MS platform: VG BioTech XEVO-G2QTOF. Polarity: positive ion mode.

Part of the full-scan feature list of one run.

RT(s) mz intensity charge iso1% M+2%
299 777.275 1.8e2 - - -
299 154.995 1.2e2 - - -
299 128.946 2.1e2 - - -
299 149.932 1.1e2 - - -
299 186.957 2.9e2 - - -
299 184.981 1.1e2 - - -
300 836.278 2.0e2 - - -
300 511.197 1.5e2 - - -
300 128.950 3.3e2 - - -
300 182.987 1.7e2 - - -
300 607.165 1.6e2 - - -
300 111.984 1.4e2 - - -
300 102.034 1.2e2 - - -
300 621.253 1.2e2 - - -
300 509.185 3.3e2 - - -
300 251.132 1.2e2 - - -
300 835.291 3.7e2 - - -
300 195.135 1.8e2 - - -
300 685.304 1.7e2 - - -
300 130.050 1.4e2 - - -
300 188.956 1.4e2 - - -
300 807.318 1.2e2 - - -
300 139.990 1.2e2 - - -
300 158.004 2.6e2 - - -
300 139.987 1.9e2 - - -
301 186.952 2.5e2 - - -
301 648.203 1.3e2 - - -
301 805.306 1.2e2 - - -
301 153.123 1.4e2 - - -
301 110.019 3.7e2 - - -
301 154.991 2.0e2 - - -
301 155.104 1.6e2 - - -
301 199.987 1.3e2 - - -
301 171.145 2.6e2 - - -
301 777.241 1.6e2 1 58 -
301 355.107 1.5e2 - - -
302 130.966 3.7e2 - - -
302 163.038 3.2e2 - - -
302 184.982 1.3e2 - - -
302 128.949 2.9e2 - - -
